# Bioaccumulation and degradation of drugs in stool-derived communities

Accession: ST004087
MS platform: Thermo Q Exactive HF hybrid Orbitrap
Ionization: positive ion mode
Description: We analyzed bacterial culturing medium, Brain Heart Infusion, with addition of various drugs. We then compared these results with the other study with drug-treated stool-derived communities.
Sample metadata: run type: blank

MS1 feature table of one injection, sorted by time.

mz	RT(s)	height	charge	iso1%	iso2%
294.8657	158	7.4e4	-	-	-
196.1554	158	5.6e4	-	-	-
132.0657	158	4.8e4	-	-	-
170.1176	158	4.7e4	-	-	-
236.9388	158	4.1e4	-	-	-
211.1693	158	4.0e4	-	-	-
234.9566	158	3.8e4	-	-	-
266.2327	158	3.7e4	-	-	-
249.9153	158	8.4e4	-	-	-
236.9071	158	7.9e4	-	-	-
79.0217	158	5.7e4	-	-	-
173.0813	158	4.3e4	-	-	-
155.0704	158	4.2e4	-	-	-
119.0858	158	3.6e4	-	-	-
335.1255	158	1.9e5	-	-	-
261.9177	158	6.2e4	-	-	-
362.8879	158	5.1e4	-	-	-
228.1052	158	3.5e4	-	-	-
239.1061	159	7.8e4	-	-	-
250.1780	159	7.1e4	-	-	-
230.1753	159	5.4e4	-	-	-
324.2382	159	4.4e4	-	-	-
272.1859	159	3.7e4	-	-	-
246.2430	159	2.6e4	-	-	-
273.0127	159	1.5e5	-	-	-
77.0395	159	1.5e5	-	-	-
236.9984	159	1.2e5	-	-	-
406.3293	159	1.1e5	-	-	-
196.1187	159	8.6e4	-	-	-
196.1806	159	8.5e4	-	-	-
196.1552	159	4.8e4	-	-	-
213.2141	159	4.1e4	-	-	-
205.1436	159	3.8e4	-	-	-
198.1343	159	3.0e4	-	-	-
90.0554	160	3.3e5	-	-	-
329.0287	160	2.2e5	-	-	-
306.0393	160	1.7e5	-	-	-
138.0582	160	7.1e4	-	-	-
565.5669	160	5.8e4	-	-	-
272.9394	160	4.5e4	-	-	-
158.0812	160	4.4e4	-	-	-
212.9854	160	4.3e4	-	-	-
145.1224	160	4.3e4	-	-	-
241.1799	160	4.2e4	-	-	-
192.9987	160	3.2e5	-	-	-
330.1184	160	2.9e5	-	-	-
255.9838	160	2.3e5	-	-	-
256.0073	160	2.1e5	-	-	-
234.0253	160	1.7e5	-	-	-
261.0418	160	1.7e5	-	-	-
239.0597	160	1.5e5	-	-	-
263.0422	160	1.4e5	-	-	-
92.0679	160	1.3e5	-	-	-
375.0902	160	1.3e5	-	-	-
94.0712	160	1.2e5	-	-	-
331.1261	160	1.1e5	-	-	-
373.9196	160	9.7e4	-	-	-
352.1007	160	9.0e4	-	-	-
391.9584	160	8.9e4	-	-	-
241.0600	160	8.7e4	-	-	-
171.0765	160	8.6e4	-	-	-
234.0020	160	8.2e4	-	-	-
205.0254	160	8.1e4	-	-	-
134.1004	160	7.8e4	-	-	-
307.9787	160	7.8e4	-	-	-
229.0464	160	7.7e4	-	-	-
319.0001	160	7.7e4	-	-	-
306.1562	160	7.0e4	-	-	-
284.0573	160	6.8e4	-	-	-
245.9784	160	6.2e4	-	-	-
381.0006	160	5.7e4	-	-	-
139.0499	160	5.7e4	-	-	-
265.0376	160	5.7e4	-	-	-
213.1485	160	5.6e4	-	-	-
338.3419	160	5.5e4	-	-	-
196.2200	160	5.2e4	-	-	-
267.1721	160	5.0e4	-	-	-
319.0737	160	4.7e4	-	-	-
163.1711	160	3.9e4	-	-	-
116.0168	160	3.8e4	-	-	-
341.0002	160	3.7e4	-	-	-
223.9954	160	3.6e4	-	-	-
190.0499	160	2.8e4	-	-	-
323.9713	161	1.8e5	-	-	-
214.1449	161	1.4e5	-	-	-
251.0862	161	1.3e5	-	-	-
204.9520	161	1.3e5	-	-	-
384.3473	161	1.1e5	-	-	-
214.0705	161	1.1e5	-	-	-
401.9143	161	7.0e4	-	-	-
405.2102	161	6.8e4	-	-	-
441.9065	161	6.4e4	-	-	-
176.1030	161	5.5e4	-	-	-
680.4803	161	5.4e4	-	-	-
112.0508	161	5.0e4	-	-	-
256.1545	161	4.9e4	-	-	-
249.1851	161	4.6e4	-	-	-
212.1494	161	4.5e4	-	-	-
368.2644	161	4.1e4	-	-	-
566.5700	161	3.9e4	-	-	-
223.1542	161	3.8e4	-	-	-
107.0858	161	3.7e4	-	-	-
172.0969	161	3.6e4	-	-	-
242.2846	161	3.6e4	-	-	-
87.0558	161	3.4e4	-	-	-
610.1843	161	3.3e4	-	-	-
334.1993	161	3.2e4	-	-	-
225.1848	161	3.1e4	-	-	-
397.0165	161	1.1e5	-	-	-
333.9503	161	7.3e4	-	-	-
244.9701	161	6.6e4	-	-	-
285.9967	161	6.0e4	-	-	-
255.2322	161	5.9e4	-	-	-
127.1120	161	3.5e4	-	-	-
282.9681	161	1.7e5	-	-	-
77.0395	161	1.3e5	-	-	-
287.9791	161	7.6e4	-	-	-
211.1331	161	4.7e4	-	-	-
216.9811	161	4.6e4	-	-	-
213.1132	161	3.8e4	-	-	-
118.0616	162	3.3e5	-	-	-
196.1592	162	8.4e4	-	-	-
163.1248	162	5.0e4	-	-	-
216.1596	162	4.4e4	-	-	-
210.1489	162	3.8e4	-	-	-
129.0660	162	2.9e5	-	-	-
317.9026	162	7.0e4	-	-	-
120.0658	162	6.5e4	-	-	-
266.2328	162	3.8e4	-	-	-
211.0617	162	3.5e4	-	-	-
99.0808	162	3.2e4	-	-	-
237.1123	162	2.7e4	-	-	-
203.1139	163	6.6e4	-	-	-
369.9186	163	5.3e4	-	-	-
243.9418	163	4.3e4	-	-	-
77.0395	163	1.3e5	-	-	-
196.1615	163	8.8e4	-	-	-
157.1700	163	6.8e4	-	-	-
213.2143	163	5.1e4	-	-	-
294.9390	163	5.0e4	-	-	-
196.1556	163	4.8e4	-	-	-
381.8694	163	4.4e4	-	-	-
105.0702	163	3.4e4	-	-	-
196.1873	163	3.0e4	-	-	-
241.2164	163	2.7e4	-	-	-
90.9770	163	3.9e5	-	-	-
223.9884	163	3.4e5	-	-	-
368.8848	163	1.2e5	-	-	-
134.1690	163	9.2e4	-	-	-
183.9888	163	9.0e4	-	-	-
392.2879	163	7.1e4	-	-	-
396.8798	163	5.4e4	-	-	-
182.9621	163	4.1e4	-	-	-
199.9882	163	4.0e4	-	-	-
362.8878	163	3.7e4	-	-	-
313.8817	163	3.6e4	-	-	-
133.0861	163	3.5e4	-	-	-
124.0759	163	2.9e4	-	-	-
180.1643	163	2.4e4	-	-	-
104.1585	164	2.1e5	-	-	-
226.9515	164	1.6e5	-	-	-
236.9387	164	6.0e4	-	-	-
163.0953	164	4.3e4	-	-	-
255.1584	164	2.8e4	-	-	-
372.8817	164	8.3e4	-	-	-
328.9156	164	5.8e4	-	-	-
242.9826	164	5.5e4	-	-	-
464.8437	164	4.8e4	-	-	-
238.9073	164	4.2e4	-	-	-
140.9959	164	4.2e4	-	-	-
335.8690	164	3.7e4	-	-	-
348.0290	164	3.2e4	-	-	-
328.8922	165	1.5e5	-	-	-
233.2293	165	1.1e5	-	-	-
199.9755	165	7.6e4	-	-	-
76.0398	165	7.0e4	-	-	-
181.9883	165	5.3e4	-	-	-
294.8656	165	4.7e4	-	-	-
206.0670	165	3.6e4	-	-	-
212.0999	165	3.6e4	-	-	-
125.0599	165	3.2e4	-	-	-
198.2362	165	2.6e4	-	-	-
182.9803	165	2.6e4	-	-	-
249.9153	165	6.1e4	-	-	-
294.2277	165	5.2e4	-	-	-
129.1024	165	4.2e4	-	-	-
174.9534	165	4.1e4	-	-	-
266.1599	165	3.9e4	-	-	-
232.1543	165	3.3e4	-	-	-
208.1908	165	3.2e4	-	-	-
364.1758	165	2.8e4	-	-	-
304.8944	166	1.6e5	-	-	-
365.1057	166	1.4e5	-	-	-
172.9564	166	1.4e5	-	-	-
283.8762	166	9.1e4	-	-	-
355.8764	166	6.1e4	-	-	-
305.8581	166	5.8e4	-	-	-
224.9886	166	4.0e4	-	-	-
277.9336	166	3.8e4	-	-	-
78.2852	166	2.7e4	-	-	-
209.9461	166	1.9e5	-	-	-
252.1442	166	1.2e5	-	-	-
341.9239	166	6.8e4	-	-	-
168.9196	166	6.4e4	-	-	-
211.1331	166	3.5e4	-	-	-
239.1491	166	3.4e4	-	-	-
81.0452	166	3.2e4	-	-	-
69.0453	166	3.0e4	-	-	-
234.9565	167	9.3e4	-	-	-
261.9175	167	8.2e4	-	-	-
236.9069	167	8.0e4	-	-	-
201.9911	167	6.1e4	-	-	-
402.8457	167	4.1e4	-	-	-
225.1486	167	3.0e4	-	-	-
318.9078	167	2.9e4	-	-	-
156.1021	167	2.9e4	-	-	-
218.0674	167	1.4e5	-	-	-
88.0220	167	4.6e4	-	-	-
200.9725	167	4.5e4	-	-	-
200.9959	167	3.9e4	-	-	-
119.0858	167	3.4e4	-	-	-
196.0719	167	1.7e5	-	-	-
225.1689	167	1.5e5	-	-	-
173.0973	167	9.6e4	-	-	-
122.0603	167	4.6e4	-	-	-
137.0962	167	3.2e4	-	-	-
230.9756	168	3.3e5	-	-	-
134.0751	168	2.6e5	-	-	-
60.0579	168	7.7e4	-	-	-
127.0754	168	4.5e4	-	-	-
147.0765	168	4.6e5	-	-	-
208.9936	168	3.4e5	-	-	-
283.0761	168	2.4e5	-	-	-
423.0749	168	2.3e5	-	-	-
130.0500	168	2.2e5	-	-	-
293.9607	168	2.1e5	-	-	-
89.0762	168	2.1e5	-	-	-
270.0420	168	2.0e5	-	-	-
88.0698	168	1.6e5	-	-	-
271.9787	168	1.5e5	-	-	-
204.0147	168	1.4e5	-	-	-
260.9652	168	1.3e5	-	-	-
282.9468	168	1.2e5	-	-	-
190.0638	168	1.1e5	-	-	-
198.1239	168	1.1e5	-	-	-
350.9892	168	9.6e4	-	-	-
220.9469	168	8.8e4	-	-	-
207.9859	168	8.8e4	-	-	-
272.9913	168	8.3e4	-	-	-
173.0835	168	8.1e4	-	-	-
323.9733	168	5.7e4	-	-	-
292.0244	168	5.5e4	-	-	-
198.9650	168	4.4e4	-	-	-
214.9708	168	4.3e4	-	-	-
139.1119	168	4.2e4	-	-	-
462.1466	168	3.9e4	-	-	-
92.0710	168	3.2e4	-	-	-
86.0796	169	2.5e5	-	-	-
156.0768	169	1.8e5	-	-	-
378.1033	169	1.7e5	-	-	-
77.0395	169	1.4e5	-	-	-
258.1103	169	1.2e5	-	-	-
198.1692	169	1.1e5	-	-	-
245.0180	169	8.6e4	-	-	-
228.0899	169	7.4e4	-	-	-
62.0575	169	7.1e4	-	-	-
227.1277	169	4.1e4	-	-	-
205.1435	169	3.8e4	-	-	-
335.0421	169	3.7e5	-	-	-
157.0608	169	3.2e5	-	-	-
148.0602	169	1.1e5	-	-	-
162.0761	169	1.0e5	-	-	-
325.0866	169	8.7e4	-	-	-
326.2540	169	6.8e4	-	-	-
229.1183	169	5.1e4	-	-	-
206.0669	169	4.2e4	-	-	-
238.1799	169	3.8e4	-	-	-
759.2222	169	3.8e4	-	-	-
232.1137	169	3.0e4	-	-	-
313.0602	169	4.4e5	-	-	-
335.9713	169	1.4e5	-	-	-
214.0340	169	1.3e5	-	-	-
313.9890	169	1.3e5	-	-	-
309.0104	169	7.1e4	-	-	-
85.0511	169	6.1e4	-	-	-
111.0807	169	4.1e4	-	-	-
118.0689	169	3.5e4	-	-	-
413.9147	169	3.1e4	-	-	-
377.0528	170	3.5e5	-	-	-
183.1470	170	2.8e5	-	-	-
246.0254	170	2.4e5	-	-	-
355.0706	170	2.3e5	-	-	-
293.0202	170	1.6e5	-	-	-
367.0973	170	1.5e5	-	-	-
251.0047	170	1.3e5	-	-	-
132.0626	170	1.3e5	-	-	-
324.9575	170	1.2e5	-	-	-
205.1291	170	1.1e5	-	-	-
315.0021	170	9.6e4	-	-	-
302.9756	170	8.1e4	-	-	-
240.9753	170	5.9e4	-	-	-
399.0344	170	5.9e4	-	-	-
143.0816	170	4.7e4	-	-	-
760.2200	170	3.3e4	-	-	-
272.9858	170	1.6e5	-	-	-
214.1480	170	1.2e5	-	-	-
294.9682	170	1.2e5	-	-	-
217.0253	170	1.2e5	-	-	-
268.0072	170	8.8e4	-	-	-
262.9574	170	6.0e4	-	-	-
182.1402	170	5.5e4	-	-	-
204.1233	170	5.2e4	-	-	-
346.9399	170	5.2e4	-	-	-
227.1642	170	4.4e4	-	-	-
111.0443	170	3.2e4	-	-	-
209.1538	171	6.5e4	-	-	-
163.1246	171	5.2e4	-	-	-
108.0739	171	5.2e4	-	-	-
215.1259	171	5.0e4	-	-	-
213.1849	171	4.8e4	-	-	-
140.1070	171	3.0e4	-	-	-
203.1504	171	1.3e5	-	-	-
155.0703	171	3.9e4	-	-	-
133.0861	171	3.2e4	-	-	-
77.0395	171	1.3e5	-	-	-
214.1054	171	1.0e5	-	-	-
196.2185	171	4.6e4	-	-	-
224.1494	171	3.2e4	-	-	-
174.9534	172	5.0e4	-	-	-
176.1395	172	4.0e4	-	-	-
154.1225	172	3.7e4	-	-	-
202.1074	172	2.9e4	-	-	-
226.9514	172	1.0e5	-	-	-
183.9889	172	9.0e4	-	-	-
60.0579	172	8.8e4	-	-	-
368.8848	172	5.9e4	-	-	-
266.2328	172	4.2e4	-	-	-
208.1908	172	3.5e4	-	-	-
210.1489	172	2.5e4	-	-	-
80.9483	173	7.2e4	-	-	-
196.1555	173	5.2e4	-	-	-
200.9724	173	4.9e4	-	-	-
224.0118	173	4.8e4	-	-	-
318.9075	173	3.6e4	-	-	-
196.1864	173	3.6e4	-	-	-
87.0557	173	3.1e4	-	-	-
312.2384	173	2.6e4	-	-	-
209.9461	173	2.3e5	-	-	-
180.9899	173	1.2e5	-	-	-
348.0706	173	8.6e4	-	-	-
236.9071	173	7.0e4	-	-	-
201.9911	173	6.7e4	-	-	-
267.9783	173	5.4e4	-	-	-
370.0526	173	4.7e4	-	-	-
98.0968	173	2.9e4	-	-	-
214.0302	174	1.4e5	-	-	-
328.9155	174	1.1e5	-	-	-
220.8911	174	9.1e4	-	-	-
402.8457	174	6.8e4	-	-	-
242.8731	174	6.8e4	-	-	-
310.8602	174	6.7e4	-	-	-
314.8497	174	4.7e4	-	-	-
462.1466	174	4.4e4	-	-	-
107.0858	174	4.0e4	-	-	-
266.1598	174	3.8e4	-	-	-
381.8690	174	3.6e4	-	-	-
249.1850	174	3.6e4	-	-	-
103.9560	174	3.1e4	-	-	-
182.9803	174	3.0e4	-	-	-
198.1342	174	2.6e4	-	-	-
164.9301	174	2.7e5	-	-	-
261.9175	174	2.3e5	-	-	-
304.8942	174	1.4e5	-	-	-
172.9564	174	1.4e5	-	-	-
193.9301	174	1.2e5	-	-	-
168.9195	174	6.4e4	-	-	-
372.8820	174	5.2e4	-	-	-
177.1123	174	5.2e4	-	-	-
212.0998	174	4.7e4	-	-	-
248.1063	174	4.6e4	-	-	-
332.9337	174	4.4e4	-	-	-
168.0382	174	3.8e4	-	-	-
234.9566	174	3.3e5	-	-	-
90.9770	174	3.1e5	-	-	-
262.9071	174	1.6e5	-	-	-
313.8894	174	1.2e5	-	-	-
196.1803	174	8.1e4	-	-	-
199.9754	174	8.1e4	-	-	-
251.8889	174	6.6e4	-	-	-
139.0504	174	5.8e4	-	-	-
279.1803	174	5.3e4	-	-	-
183.1381	174	5.2e4	-	-	-
108.0811	174	4.0e4	-	-	-
89.1078	174	4.0e4	-	-	-
216.1597	174	3.8e4	-	-	-
187.1329	174	3.8e4	-	-	-
158.9221	174	3.8e4	-	-	-
263.8997	174	3.5e4	-	-	-
214.0801	175	2.4e5	-	-	-
291.9071	175	8.2e4	-	-	-
